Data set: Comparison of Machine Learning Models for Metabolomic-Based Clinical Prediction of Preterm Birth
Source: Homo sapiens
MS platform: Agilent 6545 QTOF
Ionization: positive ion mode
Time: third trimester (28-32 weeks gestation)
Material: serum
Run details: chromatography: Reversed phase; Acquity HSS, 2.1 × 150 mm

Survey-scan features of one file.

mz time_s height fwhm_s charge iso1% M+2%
255.157 503 9.4e2 3 - - -
388.199 503 8.8e2 3 2 42 -
594.389 503 6.2e2 13 - - -
459.195 503 5.9e2 4 - - -
407.182 503 2.8e3 3 1 18 -
476.295 503 1.5e3 11 - - -
453.179 503 9.3e2 4 - - -
476.185 503 8.3e2 4 - - -
333.166 503 7.9e2 3 - - -
262.144 503 1.8e3 4 - - -
161.096 503 5.7e2 4 - - -
390.135 503 5.5e2 3 - - -
178.581 504 1.6e3 4 - - -
374.163 504 1.2e3 4 1 23 -
199.094 504 8.3e2 4 - - -
414.298 504 8.0e2 3 1 32 -
208.100 504 7.1e2 4 - - -
269.146 504 5.9e2 5 - - -
315.135 504 2.2e3 3 2 34 -
450.320 504 2.1e3 4 1 26 -
339.154 504 2.1e3 4 1 18 -
472.302 504 2.0e3 3 1 27 -
367.172 504 2.0e3 4 1 21 -
432.310 504 6.0e2 3 - - -
275.161 504 3.1e3 11 1 18 -
181.039 504 8.4e2 4 - - -
278.117 504 6.6e2 3 - - -
555.225 504 6.3e2 3 - - -
269.112 504 6.0e2 3 - - -
261.052 504 5.8e2 5 - - -
269.172 505 2.0e3 4 - - -
172.052 505 1.8e3 5 2 26 -
531.219 505 1.5e3 3 1 26 -
233.153 505 1.1e3 4 - - -
121.028 505 1.1e3 4 - - -
93.989 505 1.0e3 5 - - -
347.182 505 7.5e2 5 - - -
353.113 505 7.0e2 2 - - -
463.231 505 5.8e2 3 - - -
242.070 505 3.7e3 3 2 25 -
340.023 505 1.1e3 4 - - -
114.502 505 1.1e3 5 - - -
137.523 505 1.1e3 5 - - -
180.038 505 8.4e2 4 - - -
593.386 505 2.6e3 12 - - -
159.525 505 1.2e3 4 - - -
324.039 505 7.9e2 4 - - -
454.282 506 1.2e3 12 2 66 -
544.405 506 6.0e2 10 - - -
549.360 506 3.5e3 11 1 24 -
209.117 506 7.6e2 3 - - -
251.127 507 1.4e3 4 - - -
179.106 507 5.6e2 3 - - -
437.192 508 2.4e3 3 1 26 -
505.277 508 1.0e3 4 - - -
500.378 509 5.9e2 12 - - -
439.229 509 2.9e3 4 1 20 -
333.203 509 1.7e3 4 1 19 -
506.337 509 9.3e2 12 - - -
462.311 509 1.1e3 10 - - -
337.162 510 2.0e3 3 - - -
219.174 510 6.2e2 4 - - -
456.352 510 6.2e2 10 - - -
432.269 511 9.2e2 12 - - -
561.360 511 1.4e3 7 - - -
489.302 511 1.4e3 6 - - -
339.177 511 3.7e3 4 1 16 -
363.177 511 1.4e3 4 - - -
410.256 512 6.0e2 10 - - -
209.154 512 4.0e3 4 1 14 -
231.136 512 1.9e3 4 - - -
335.219 512 1.8e3 4 1 14 -
659.407 512 6.9e2 12 2 75 -
121.088 513 3.2e3 3 - - -
122.097 513 2.3e3 4 - - -
483.255 513 6.6e2 8 - - -
284.222 513 6.3e2 3 - - -
297.178 513 3.5e3 3 1 12 -
305.208 513 3.1e3 8 - - -
306.206 513 1.4e3 4 - - -
269.208 514 1.5e3 3 - - -
491.299 514 8.5e2 18 - - -
519.312 514 5.6e2 11 - - -
186.185 515 8.0e2 7 - - -
563.339 515 5.8e2 5 1 51 -
321.166 515 3.0e3 4 1 17 -
593.869 515 6.1e2 13 - - -
637.895 515 5.7e2 11 - - -
335.182 516 2.0e3 8 - - -
315.156 516 1.1e3 4 - - -
415.210 516 9.1e2 3 - - -
453.166 516 5.8e2 3 - - -
249.146 516 7.9e2 5 - - -
323.146 516 1.9e3 4 1 18 -
615.381 516 1.1e3 11 2 52 -
223.130 518 7.0e2 8 - - -
347.182 518 6.1e2 4 - - -
469.287 518 9.4e2 14 - - -
297.065 518 5.7e2 4 - - -
98.984 518 6.0e2 7 - - -
329.005 519 5.9e2 6 - - -
350.987 519 1.8e3 4 - - -
348.989 519 1.7e3 5 - - -
447.273 519 1.3e3 16 2 47 -
317.136 519 8.3e2 4 - - -
261.146 519 7.3e2 4 - - -
327.008 519 6.1e2 5 - - -
239.126 520 8.5e2 4 - - -
289.177 520 7.4e2 4 - - -
373.255 520 1.3e3 6 - - -
571.355 520 1.3e3 10 - - -
255.195 521 1.2e3 5 - - -
339.213 521 7.5e2 4 - - -
221.151 521 3.1e3 8 - - -
237.185 521 7.2e2 5 - - -
184.592 521 8.7e2 3 - - -
258.279 522 8.9e2 6 - - -
271.190 522 7.5e2 4 - - -
549.843 522 7.2e2 11 2 38 -
571.856 522 7.2e2 11 - - -
200.106 522 1.1e3 4 - - -
257.175 522 9.2e2 4 - - -
164.078 522 6.3e2 4 - - -
277.141 523 1.2e3 4 - - -
343.247 523 2.7e3 3 1 19 -
425.261 523 1.5e3 13 - - -
361.258 523 2.6e3 4 1 20 -
403.750 523 7.3e2 13 - - -
265.141 524 3.4e3 3 1 11 -
293.136 524 1.3e3 4 - - -
664.422 524 1.0e3 7 - - -
125.986 524 2.8e3 123 - - -
341.157 524 7.9e2 4 - - -
425.763 524 6.1e2 16 - - -
363.177 524 1.9e3 4 1 24 -
324.217 524 6.8e2 4 - - -
665.438 524 5.6e2 9 - - -
195.583 525 1.3e3 4 - - -
235.167 525 1.7e3 5 - - -
179.106 525 1.2e3 3 - - -
527.329 525 1.2e3 10 2 61 -
304.299 525 9.2e2 5 - - -
635.396 525 5.9e2 9 - - -
188.071 526 1.5e3 3 - - -
122.097 526 1.2e3 6 - - -
263.157 526 1.1e3 4 - - -
132.081 526 7.8e2 3 - - -
616.461 526 5.8e2 8 - - -
403.248 527 1.7e3 14 - - -
381.234 527 1.7e3 13 - - -
505.817 527 6.1e2 12 - - -
739.479 527 1.1e3 11 1 36 -
237.146 528 2.4e3 4 1 18 -
386.253 528 8.3e2 4 - - -
351.215 528 7.0e2 6 - - -
313.164 528 5.8e2 4 - - -
505.316 528 9.9e2 12 - - -
407.182 528 7.5e2 4 - - -
468.307 528 6.7e2 4 - - -
398.241 529 1.2e3 4 1 20 -
295.153 529 8.1e2 4 - - -
426.300 529 6.1e2 4 - - -
357.203 529 9.6e2 4 - - -
453.245 530 1.5e3 4 - - -
331.142 530 7.0e2 4 - - -
696.457 530 6.9e2 12 - - -
163.586 530 1.4e3 4 2 21 -
431.261 530 7.3e2 6 - - -
381.736 530 5.6e2 14 - - -
279.156 530 1.5e3 5 - - -
483.302 530 8.8e2 10 - - -
777.393 531 7.6e2 2 1 43 -
339.213 531 3.9e3 3 1 20 -
233.587 531 1.6e3 3 2 24 -
160.562 531 1.1e3 4 - - -
432.252 531 6.8e2 5 - - -
291.193 531 6.5e2 17 - - -
795.358 531 5.6e2 2 - - -
172.169 531 3.2e3 4 1 14 -
234.149 531 1.0e3 4 - - -
404.218 531 8.8e2 3 - - -
359.221 531 5.8e2 12 - - -
695.454 532 2.3e3 12 - - -
254.100 532 1.1e3 4 2 35 -
181.076 532 6.9e2 4 - - -
425.148 532 6.2e2 4 - - -
652.431 533 1.1e3 13 - - -
564.347 534 7.0e2 13 2 59 -
666.415 534 6.0e2 12 2 77 -
651.427 534 3.4e3 12 - - -
461.289 534 6.5e2 9 - - -
267.192 535 7.5e2 4 - - -
644.402 535 7.0e2 11 - - -
281.172 535 5.6e2 6 - - -
646.472 535 5.5e2 12 - - -
319.187 535 3.7e3 10 1 18 -
317.171 535 1.3e3 6 - - -
409.216 535 6.7e2 4 - - -
325.161 535 3.4e3 4 1 16 -
296.162 535 1.2e3 5 - - -
267.157 535 7.8e2 4 - - -
247.167 536 3.2e3 5 1 16 -
251.198 536 2.3e3 4 1 16 -
351.177 536 8.4e2 5 - - -
140.069 536 8.3e2 4 - - -
299.081 536 2.3e3 5 - - -
285.107 536 1.8e3 2 - - -
276.195 536 6.8e2 4 - - -
483.255 536 6.3e2 3 - - -
254.083 536 6.0e2 4 - - -
569.328 536 3.5e3 3 1 25 -
411.205 536 3.1e3 3 1 25 -
289.138 536 1.5e3 2 - - -
281.209 536 1.2e3 4 - - -
226.951 536 1.2e3 2 - - -
297.110 536 9.8e2 4 - - -
203.102 536 7.8e2 3 - - -
244.129 536 7.7e2 4 - - -
295.112 536 6.0e2 5 - - -
341.156 537 3.3e3 6 1 16 -
271.087 537 1.6e3 4 - - -
238.111 537 1.5e3 3 - - -
278.209 537 1.1e3 5 - - -
90.977 537 9.9e2 3 - - -
197.085 537 7.9e2 4 - - -
333.166 537 7.0e2 4 - - -
519.253 537 6.3e2 3 - - -
345.166 537 6.2e2 5 - - -
353.193 537 1.0e3 5 - - -
323.182 537 8.0e2 7 - - -
602.446 537 7.9e2 11 - - -
285.146 537 7.3e2 4 - - -
284.116 537 5.9e2 4 - - -
447.195 537 1.2e3 2 - - -
380.255 537 6.6e2 7 - - -
420.258 538 7.5e2 3 - - -
241.178 538 2.3e3 4 - - -
303.192 538 6.1e2 7 - - -
209.190 539 2.3e3 4 - - -
395.230 539 9.7e2 4 - - -
191.179 539 9.2e2 4 - - -
261.145 539 6.9e2 5 - - -
188.143 540 1.5e3 4 - - -
520.321 540 1.3e3 13 2 51 -
846.440 540 9.9e2 2 1 47 -
281.138 540 7.6e2 4 - - -
135.081 540 7.3e2 4 - - -
622.890 540 5.5e2 11 - - -
494.253 540 2.6e3 3 1 35 -
119.086 540 1.9e3 4 - - -
227.083 540 1.7e3 3 2 25 -
473.264 540 6.2e2 5 1 44 -
514.315 541 1.3e3 5 - - -
247.596 541 6.2e2 4 - - -
495.830 541 7.1e2 10 - - -
490.289 541 2.2e3 4 1 28 -
253.631 541 1.6e3 5 - - -
295.189 541 1.5e3 4 1 20 -
187.586 541 8.3e2 3 - - -
622.388 541 7.8e2 13 - - -
321.203 542 6.3e2 5 - - -
297.240 542 6.4e2 5 - - -
569.328 542 1.7e3 3 1 37 -
255.193 542 6.9e2 4 - - -
476.295 543 2.6e3 13 1 17 -
498.308 543 1.9e3 12 2 47 -
564.378 543 1.5e3 10 1 21 -
473.817 543 8.7e2 13 - - -
186.185 543 6.9e2 6 - - -
515.317 543 6.1e2 8 - - -
600.376 544 8.1e2 12 - - -
558.420 544 8.3e2 11 - - -
239.163 544 5.9e2 4 - - -
224.143 544 3.1e3 3 1 16 -
134.096 544 8.2e2 5 - - -
212.201 545 7.8e2 4 - - -
547.344 545 1.1e3 8 - - -
121.088 545 2.1e3 6 - - -
619.401 545 9.5e2 8 1 38 -
122.097 546 2.3e3 7 - - -
476.796 546 1.1e3 14 - - -
454.282 546 3.0e3 13 2 44 -
279.193 546 1.8e3 7 1 21 -
251.164 547 1.4e3 4 - - -
269.078 547 1.2e3 3 - - -
405.224 547 5.8e2 4 - - -
578.362 547 7.5e2 12 2 67 -
279.156 548 8.3e2 6 - - -
324.149 548 6.5e2 5 - - -
335.219 548 9.5e2 9 - - -
455.285 548 5.9e2 12 - - -
292.191 548 5.8e2 5 - - -
307.224 548 2.1e3 6 1 18 -
276.195 548 2.0e3 3 1 20 -
451.804 548 1.1e3 12 2 52 -
323.146 549 4.0e3 4 - - -
556.349 549 8.0e2 10 - - -
497.271 549 7.2e2 4 - - -
337.234 549 1.5e3 9 - - -
514.393 549 8.3e2 10 - - -
430.293 549 6.0e2 14 - - -
637.394 549 6.2e2 12 - - -
411.198 550 1.3e3 10 - - -
432.269 550 3.7e3 13 2 41 -
518.323 550 3.6e3 5 - - -
425.214 550 1.1e3 4 - - -
335.161 550 2.8e3 4 1 18 12
540.305 550 1.1e3 4 1 31 -
278.639 550 9.7e2 4 2 46 -
841.547 551 6.4e2 10 - - -
429.791 551 1.1e3 12 - - -
327.214 551 6.3e2 6 - - -
235.166 552 6.9e2 27 - - -
615.883 552 5.8e2 13 - - -
433.271 552 5.5e2 11 - - -
495.190 552 2.3e3 3 1 23 -
797.521 552 1.2e3 11 1 37 -
470.368 552 7.4e2 8 - - -
290.639 552 7.3e2 5 - - -
534.336 552 6.9e2 12 2 55 -
542.323 552 2.8e3 4 1 22 -
365.172 552 1.4e3 4 - - -
512.216 552 1.2e3 3 - - -
411.259 552 5.7e2 10 - - -
445.279 553 1.9e3 3 1 25 -
593.869 553 7.9e2 12 2 43 -
427.268 553 7.7e2 4 - - -
489.242 553 5.5e2 3 - - -
242.117 553 1.9e3 3 - - -
324.141 553 1.5e3 3 - - -
615.381 553 9.0e2 12 - - -
564.304 553 7.9e2 4 - - -
462.305 553 6.0e2 4 - - -
483.225 553 6.1e2 3 - - -
410.256 554 3.8e3 11 2 44 -
319.187 554 3.1e3 4 1 16 -
722.464 554 6.5e2 7 - - -
408.279 554 5.7e2 11 - - -
593.367 555 1.3e3 14 - - -
397.255 555 1.6e3 3 - - -
407.778 555 1.1e3 13 - - -
511.287 555 1.3e3 5 - - -
278.176 555 6.1e2 4 - - -
317.172 555 6.1e2 9 - - -
571.856 556 1.0e3 13 - - -
439.230 556 2.8e3 4 1 20 -
388.744 556 1.1e3 12 - - -
244.227 557 8.3e2 4 - - -
265.156 557 5.8e2 5 - - -
153.591 557 6.1e2 4 - - -
279.099 558 3.5e3 4 1 19 -
305.209 558 3.0e3 4 1 17 -
571.355 558 1.9e3 12 1 20 -
568.877 558 6.9e2 12 2 69 -
388.243 558 3.0e3 12 1 14 -
325.198 558 3.0e3 4 1 17 -
753.495 558 2.4e3 11 1 32 -
277.141 558 8.7e2 4 - - -
431.297 560 3.6e3 6 1 21 -
679.459 560 4.1e3 7 1 32 7
279.156 560 7.7e2 4 - - -
549.341 560 2.7e3 13 2 53 -
383.166 561 8.0e2 6 - - -
267.192 561 6.1e2 5 - - -
266.639 561 1.8e3 6 2 31 -
516.305 561 2.2e3 6 1 26 -
546.864 562 9.1e2 11 - - -
528.332 562 6.5e2 13 - - -
651.410 562 5.9e2 10 2 73 -
524.851 562 1.2e3 12 - - -
366.229 562 1.1e3 8 - - -
704.514 562 7.3e2 12 - - -
550.345 562 5.5e2 14 - - -
335.162 562 3.2e3 3 1 17 -
365.172 562 1.2e3 4 - - -
269.135 562 9.1e2 4 - - -
527.329 563 3.4e3 12 2 51 -
415.210 563 1.3e3 5 - - -
511.287 563 1.3e3 6 - - -
321.203 563 7.0e2 15 - - -
353.229 564 1.3e3 5 - - -
525.353 564 7.4e2 11 - - -
629.396 564 6.0e2 12 2 67 -
170.097 564 8.8e2 3 - - -
274.180 565 4.3e3 3 1 16 -
265.213 565 5.4e2 6 - - -
439.265 565 1.2e3 3 1 22 -
439.229 566 3.1e3 3 1 17 -
483.256 566 6.5e2 5 - - -
259.169 566 2.0e3 4 1 20 -
291.157 566 1.9e3 4 - - -
217.159 566 1.6e3 4 - - -
228.101 566 1.2e3 4 2 39 -
231.174 566 7.3e2 4 - - -
418.164 566 7.1e2 4 - - -
315.682 566 6.7e2 3 - - -
366.165 566 4.2e3 3 1 24 -
336.195 566 3.2e3 3 2 39 -
298.178 566 2.8e3 4 1 18 -
401.174 566 2.4e3 4 1 22 -
